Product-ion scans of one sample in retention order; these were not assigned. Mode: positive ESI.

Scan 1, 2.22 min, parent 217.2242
106.989 100
119.092 87
142.930 81
154.814 71
158.961 83
170.160 54
174.956 98
200.126 73
215.118 56

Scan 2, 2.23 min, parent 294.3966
120.082 57
122.153 58
139.960 55
142.119 58
147.044 46
160.137 100
164.036 49
170.841 17
182.054 30
193.159 53
204.015 37
219.999 16
223.120 17
240.097 46
241.103 54
250.968 50
251.056 57
256.865 25
281.043 64
290.908 17

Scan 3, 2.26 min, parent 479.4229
127.082 36
137.059 35
154.065 45
156.090 41
169.043 33
179.038 37
182.054 32
184.065 37
197.080 32
205.082 32
209.077 33
210.082 100
211.087 37
219.955 41
227.088 58
228.100 32
239.127 38
244.143 34
252.066 30
265.127 37
281.099 64
311.106 60
329.965 35
387.199 31
390.877 33
397.212 34
408.985 42
432.124 33

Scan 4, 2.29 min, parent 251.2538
115.038 100
143.111 70
146.911 43
193.151 71
208.904 64
232.072 52

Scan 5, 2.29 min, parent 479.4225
133.840 29
153.062 27
167.086 35
174.023 31
177.079 31
183.073 42
189.066 31
194.059 44
195.063 29
197.081 30
203.104 28
209.078 90
219.922 35
220.070 33
222.082 35
227.089 100
256.993 27
280.010 30
281.097 44
295.105 29
299.109 51
300.123 32
301.155 40
312.109 33
317.112 58
329.120 27
338.053 29
373.048 27

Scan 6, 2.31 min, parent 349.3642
82.027 19
110.034 23
111.040 23
125.060 27
136.046 17
139.042 19
148.069 20
153.055 43
154.060 32
155.055 21
157.917 24
168.170 19
183.089 19
185.080 100
186.079 87
193.051 28
194.081 18
199.072 16
241.839 18
259.988 18
269.120 23
275.097 16
276.098 23
280.003 17
287.053 29
293.109 20
306.987 23
312.148 22

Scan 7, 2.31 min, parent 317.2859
102.091 36
109.070 53
123.043 38
133.047 37
135.042 34
136.015 50
140.154 39
142.056 48
152.968 44
153.049 39
168.088 43
178.063 36
179.052 43
183.057 33
184.954 40
194.060 100
195.075 36
197.077 81
209.081 92
211.090 42
219.100 36
221.027 33
224.094 33
227.088 53
243.165 34
263.090 53
264.094 36
281.098 37

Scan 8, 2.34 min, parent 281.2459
98.980 76
110.973 67
128.055 73
129.075 57
133.061 56
135.112 52
137.131 75
138.950 100
157.138 68
180.979 83
185.077 67
190.923 59
191.068 62
192.974 54
193.989 57
201.047 68
204.863 62
214.040 52
219.055 71
221.081 70
235.049 63
259.058 76
262.186 73
263.087 79
263.138 52
265.153 100
279.025 78
279.118 67

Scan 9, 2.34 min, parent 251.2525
112.954 55
121.063 100
154.968 73
196.107 63
205.082 60
223.097 77
234.101 35
240.942 68
249.115 63

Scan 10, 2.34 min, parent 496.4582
115.038 37
117.965 23
153.054 29
157.086 42
184.068 27
185.081 100
186.114 35
206.061 37
209.051 29
209.074 22
209.097 34
217.066 40
224.797 29
257.073 36
263.112 43
281.096 42
281.133 27
299.114 61
299.968 23
317.119 31
328.788 22
335.150 36
347.127 33
372.003 33
401.080 37
453.091 26
475.018 29
487.726 29

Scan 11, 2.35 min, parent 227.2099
106.979 100
124.969 45
145.125 80
145.931 71
148.045 73
152.115 73
156.988 67
157.990 75
163.932 73
166.058 78
167.068 29
167.137 65
169.131 73
181.084 82
185.985 82
186.961 73
187.077 90
199.007 88
209.085 92
211.130 82
225.072 90
225.105 92
225.146 59

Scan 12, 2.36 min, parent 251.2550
75.949 58
105.973 74
107.045 68
115.955 48
152.056 79
187.060 100
191.068 64
193.170 70
198.062 53
199.066 71
203.033 67
205.085 52
229.062 56
249.156 47

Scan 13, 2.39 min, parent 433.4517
167.075 94
175.077 69
207.093 47
215.098 61
217.230 86
225.107 19
231.166 69
234.893 42
254.083 48
264.120 42
276.935 69
284.122 63
285.120 52
296.302 69
302.140 77
304.024 77
324.136 61
328.914 71
330.095 61
340.093 53
344.020 68
352.841 40
357.359 24
375.334 63
385.740 100
386.980 39
387.098 74
405.231 47

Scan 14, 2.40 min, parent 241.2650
112.049 73
112.989 65
132.103 64
132.158 16
167.073 73
181.081 75
187.106 70
189.093 33
195.998 84
197.129 64
201.005 65
223.195 17
225.149 62
239.089 57
239.145 100

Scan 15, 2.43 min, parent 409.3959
136.069 58
139.035 56
152.066 46
167.096 76
171.007 70
205.054 54
216.071 85
239.133 90
249.065 66
255.983 81
262.154 53
278.105 56
280.120 64
281.133 54
293.210 76
317.042 70
319.008 70
322.208 66
323.223 54
337.062 90
354.162 70
354.207 70
365.100 64
370.707 63
375.141 47
404.234 71
407.244 56
407.714 100

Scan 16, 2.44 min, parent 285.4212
92.055 44
127.037 61
136.175 33
138.952 60
149.095 100
181.156 46
191.104 43
192.965 68
209.117 53
221.063 51
224.099 44
227.106 50
243.123 87
244.993 65
246.937 46
248.142 33
249.077 53
249.149 72
260.039 62
265.143 37
265.169 65
267.048 58
269.176 64
272.017 61
283.106 71
283.152 36
283.845 14

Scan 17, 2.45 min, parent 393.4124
83.018 48
141.168 67
148.059 68
167.073 81
174.023 61
181.853 45
209.088 100
216.085 51
220.058 75
223.073 48
228.136 60
243.034 48
246.043 47
302.835 56
328.939 52
329.167 60
333.144 77
339.657 55
354.364 65
365.165 63
368.725 64
369.096 55
373.213 51
379.141 80
385.111 49
385.709 60
385.986 51
390.012 48

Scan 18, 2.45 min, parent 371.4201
123.079 63
133.082 79
147.116 100
151.037 71
167.080 100
174.980 79
177.119 81
183.062 73
196.073 65
213.083 90
221.131 69
250.171 69
261.086 75
265.162 81
271.108 65
281.036 96
283.168 87
285.278 65
316.989 90
318.184 96
327.197 79
333.139 65
335.066 81
336.233 75
345.805 96
354.218 67
369.180 77
369.249 100

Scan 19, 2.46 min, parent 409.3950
124.041 81
127.050 96
131.083 71
136.078 79
167.070 58
260.148 52
269.016 12
269.076 23
285.030 83
297.179 60
302.060 65
323.219 62
329.015 69
347.101 65
347.253 90
357.107 100
367.809 38
385.760 67
394.145 29
407.192 94

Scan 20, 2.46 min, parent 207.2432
105.067 51
110.985 81
115.940 72
129.020 79
130.999 70
141.092 100
149.051 47
150.930 89
151.062 58
161.136 77
163.026 53
170.017 25
188.964 44
189.125 54
189.967 79
191.952 67

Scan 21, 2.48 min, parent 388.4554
95.088 16
112.078 20
123.041 19
123.079 16
133.066 14
133.084 28
135.084 14
137.003 16
147.087 20
149.094 18
161.131 17
163.036 15
189.127 33
207.137 88
208.141 16
227.166 15
238.770 14
239.096 14
285.833 18
296.977 15
313.192 15
320.371 21
353.222 16
365.051 16
369.138 19
371.086 19
371.122 18
371.225 100

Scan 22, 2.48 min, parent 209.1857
76.911 89
153.089 80
180.921 9
190.126 65
201.092 100
205.259 84

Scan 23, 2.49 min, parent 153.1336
110.032 76
113.963 74
125.056 60
132.026 100
134.936 64

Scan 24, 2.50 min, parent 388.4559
101.058 14
119.923 25
123.085 23
124.072 18
135.114 17
147.083 19
165.910 17
177.119 14
189.127 19
200.762 23
206.781 20
207.135 65
208.147 14
215.095 19
223.052 16
225.164 22
227.160 14
239.140 16
243.063 14
283.122 14
313.069 15
316.027 22
344.101 26
350.107 17
360.904 25
371.227 100
372.231 29
373.167 15

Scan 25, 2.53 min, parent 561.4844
152.921 49
190.200 51
207.073 72
220.082 48
223.094 74
238.076 51
239.099 70
277.094 56
308.027 77
328.868 49
332.076 84
337.132 46
353.159 69
380.134 52
381.042 72
391.798 56
399.238 92
401.116 59
401.910 49
410.996 77
481.280 51
511.448 46
514.115 46
518.053 97
550.758 100
558.199 59
559.219 84
559.304 100

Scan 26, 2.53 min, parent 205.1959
112.028 92
113.022 57
128.933 79
130.981 100
145.015 72
146.054 68
149.093 70
161.058 100
186.954 100
192.016 75

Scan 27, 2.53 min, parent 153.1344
98.998 91
106.979 58
109.959 56
110.099 93
114.998 85
125.057 29
129.079 100
132.026 86
133.011 78
151.118 73

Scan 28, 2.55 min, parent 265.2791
117.070 89
119.020 43
131.955 49
152.064 74
157.061 67
181.062 69
187.077 72
189.096 46
193.082 74
194.084 61
203.092 93
203.890 36
219.014 69
224.162 89
224.899 61
229.050 21
229.111 59
234.110 100
243.128 79
245.037 51
247.128 72
247.169 74

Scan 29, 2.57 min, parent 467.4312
107.069 66
111.107 46
136.073 79
158.060 73
181.054 75
186.025 66
197.055 52
198.985 75
203.109 100
226.085 54
237.977 55
259.087 55
271.174 62
287.120 70
323.216 64
355.057 82
366.094 59
369.953 79
383.130 82
383.271 86
388.116 61
408.852 75
421.167 59
432.322 59
447.206 68
463.990 55
464.680 75
465.126 48

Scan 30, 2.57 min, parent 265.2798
115.000 57
128.057 91
130.999 62
137.057 77
149.095 96
160.080 60
167.137 66
177.055 74
178.977 75
193.084 74
193.120 68
201.126 68
209.111 68
217.119 62
230.036 68
247.137 74
249.109 36
253.167 100
263.035 47

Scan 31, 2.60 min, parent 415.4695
104.113 96
112.844 71
149.097 77
158.080 83
159.094 85
177.112 94
194.078 81
202.098 69
206.135 83
213.121 67
221.048 87
221.142 77
236.944 88
239.148 67
250.124 88
283.145 87
321.123 73
333.175 94
343.157 94
353.185 65
353.222 100
371.225 67
372.064 69
374.883 81
382.091 69
386.127 62
396.273 73
397.244 65

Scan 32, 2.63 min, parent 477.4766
94.043 89
107.051 61
115.100 59
123.052 66
140.074 61
149.100 72
151.079 54
168.824 87
173.129 58
208.105 56
226.243 46
235.061 63
243.131 68
245.111 46
246.115 61
251.066 46
252.098 73
263.131 100
274.955 62
296.080 76
315.115 100
327.199 65
329.156 65
364.189 48
396.237 63
414.067 49
445.100 65
466.986 75

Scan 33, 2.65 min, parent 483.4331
94.051 65
137.057 59
181.060 63
210.951 59
226.010 58
227.097 55
227.130 62
237.094 62
247.125 55
253.078 62
267.103 62
267.159 55
268.999 62
269.107 77
283.085 69
302.088 57
315.120 100
319.129 72
324.154 63
325.064 84
365.086 55
385.905 55
403.159 59
404.131 55
414.152 73
469.143 58
480.285 99
481.114 61

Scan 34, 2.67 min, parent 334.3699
129.064 26
137.059 21
139.072 28
147.076 33
151.077 24
154.097 27
158.979 18
160.133 100
169.064 18
175.064 23
183.113 26
190.104 25
197.053 26
201.124 22
207.062 18
212.979 22
214.990 20
215.124 17
215.772 18
221.030 21
225.971 34
226.118 17
247.157 22
257.149 18
267.071 24
277.054 33
314.754 22
315.111 17

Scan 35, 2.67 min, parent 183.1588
95.051 49
97.965 25
117.029 38
123.048 46
124.043 38
125.027 60
133.063 42
139.117 54
141.956 73
142.949 41
143.962 49
149.010 37
155.071 100
156.070 40
157.940 28
159.969 41
162.049 59
163.039 50
164.110 18
164.935 38
181.043 40

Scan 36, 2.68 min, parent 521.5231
101.038 52
136.076 50
181.051 61
182.060 66
211.101 100
214.066 58
221.045 61
229.041 55
253.094 56
269.127 51
273.111 48
278.089 48
279.195 50
283.148 51
303.123 60
309.128 50
311.146 52
321.055 56
330.128 73
371.025 63
401.886 66
429.023 49
460.200 63
476.021 78
486.049 66
513.141 63
519.144 54
519.264 61

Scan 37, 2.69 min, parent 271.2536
109.107 59
125.127 54
136.006 54
140.107 50
145.190 55
153.067 84
154.904 53
158.997 53
163.105 57
165.085 66
190.774 72
193.092 53
196.857 72
202.027 82
209.117 71
211.075 54
212.004 68
214.153 100
215.136 57
216.158 50
223.070 51
224.088 53
228.882 67
237.023 62
250.083 87
253.211 62
255.162 79
269.139 59

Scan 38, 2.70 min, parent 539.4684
110.098 57
145.060 42
208.091 61
219.138 75
259.064 62
273.887 59
282.168 51
283.142 49
296.049 58
309.124 71
311.199 63
313.809 47
325.082 55
347.146 66
357.130 63
359.141 53
362.175 58
367.023 50
367.145 71
374.051 58
375.141 59
377.129 43
410.121 42
446.949 58
479.178 45
493.739 53
502.050 82
533.868 100

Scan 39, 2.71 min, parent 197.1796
126.965 91
137.096 82
139.035 60
147.039 60
152.037 78
168.979 78
173.043 78
180.070 91
181.084 80
195.097 100

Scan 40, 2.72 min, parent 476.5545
86.080 14
127.868 13
155.831 17
165.011 20
207.099 18
214.043 13
221.110 15
221.137 16
226.058 13
261.819 12
267.126 13
295.153 13
297.145 16
309.192 15
312.179 13
315.154 18
317.128 15
331.079 17
339.104 19
342.188 22
357.130 14
384.967 17
387.132 17
388.038 13
405.692 14
456.252 15
459.281 100
460.281 21

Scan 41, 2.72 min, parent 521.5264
163.072 68
171.109 72
182.046 53
195.088 71
198.208 47
201.124 63
231.048 74
262.109 75
265.143 56
268.158 59
286.150 50
309.188 44
349.199 50
365.740 56
365.995 47
369.211 65
405.039 72
423.019 50
430.203 34
431.239 54
434.070 100
436.079 40
460.106 62
480.119 54
481.280 46
503.125 57
518.963 28
519.199 51

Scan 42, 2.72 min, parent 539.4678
137.062 68
181.049 63
209.154 61
231.003 68
234.086 71
249.055 81
253.037 66
281.126 85
297.945 100
309.130 78
310.126 76
315.079 78
333.804 64
364.170 93
369.074 75
381.197 69
394.078 88
394.690 85
405.155 86
413.982 97
414.906 85
450.127 78
455.067 64
498.486 86
519.217 71
521.791 78
536.317 69
537.770 64

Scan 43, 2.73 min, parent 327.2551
112.990 35
118.043 60
137.129 51
140.043 38
147.042 32
170.056 40
173.150 43
175.046 53
176.040 39
176.986 52
181.051 61
187.066 33
209.114 58
215.843 24
237.017 56
237.091 15
243.100 41
265.114 61
265.140 41
267.260 46
269.071 35
285.003 37
285.205 40
285.276 100
308.967 50
324.939 30
325.161 41
325.190 41

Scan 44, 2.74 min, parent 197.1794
108.110 43
118.086 51
137.129 38
152.039 47
157.970 49
168.878 36
195.094 100
195.119 27

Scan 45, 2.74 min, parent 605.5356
161.096 45
200.078 44
206.089 41
219.076 46
234.107 55
277.098 34
280.923 48
305.723 38
313.087 31
323.105 43
347.124 30
348.126 39
372.215 32
379.029 38
395.078 42
401.958 64
411.133 42
461.089 50
471.569 49
525.110 48
530.655 42
541.283 53
542.765 50
552.286 46
557.203 48
591.142 31
598.007 33
602.213 100

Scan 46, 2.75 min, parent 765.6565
125.091 62
166.097 52
167.119 45
189.096 50
240.131 44
315.076 56
321.719 63
340.039 49
369.158 48
378.022 45
404.015 46
420.106 52
462.046 52
477.237 54
516.193 45
539.183 51
572.248 52
579.099 46
587.162 100
588.180 48
599.112 50
600.155 64
626.502 58
634.211 50
682.233 51
727.305 67
731.819 49
762.241 48

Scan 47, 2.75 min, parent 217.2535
140.055 29
172.110 65
175.086 52
176.016 64
182.154 65
183.097 58
197.120 30
215.128 77
215.163 49
215.253 100

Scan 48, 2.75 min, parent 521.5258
157.081 61
181.062 60
221.075 90
267.157 73
281.135 76
283.162 89
291.116 63
301.020 79
303.106 81
313.087 64
314.109 76
323.137 73
325.140 64
345.136 68
379.025 84
387.650 69
400.977 56
429.176 81
431.091 73
441.247 74
458.026 66
459.804 81
465.204 61
478.120 60
497.234 58
503.242 73
518.184 94
520.016 100

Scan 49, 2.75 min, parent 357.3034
98.974 41
133.082 45
137.055 43
174.983 39
183.003 56
187.074 89
196.001 48
196.807 52
207.101 44
214.055 45
225.003 41
229.120 42
249.090 48
266.080 53
277.167 46
282.081 42
290.091 51
302.085 45
315.125 39
319.088 54
320.095 100
321.059 39
321.658 57
322.047 48
328.020 44
340.138 40
341.159 46
350.029 61

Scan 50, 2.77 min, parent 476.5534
133.082 16
175.041 22
175.091 16
211.066 19
216.970 15
217.016 16
221.135 18
244.156 17
247.153 21
266.070 17
277.150 25
279.130 27
298.151 16
309.192 15
315.153 21
324.089 19
371.217 17
389.038 17
410.504 21
431.194 15
441.284 20
446.121 17
459.278 100
460.278 42
467.163 16
469.492 20
473.731 19
474.143 18

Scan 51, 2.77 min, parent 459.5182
133.085 100
133.981 28
159.979 24
177.109 60
179.084 35
183.111 21
191.173 21
219.120 24
221.137 20
222.156 25
229.120 20
247.109 30
251.126 36
252.126 23
257.130 21
262.177 26
266.093 25
270.182 28
322.190 21
333.059 24
335.971 22
367.130 34
371.225 20
391.144 23
415.242 21
415.295 26
445.390 25
457.247 28

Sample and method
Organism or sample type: Homo sapiens
MS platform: maXis
Clinical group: healthy
Method: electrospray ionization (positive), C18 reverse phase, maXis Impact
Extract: ethanol-water (1:1)
Material: skin swab
Dataset: 3D molecular analysis of skin surface -man -Woman. MS/MS Data
MassIVE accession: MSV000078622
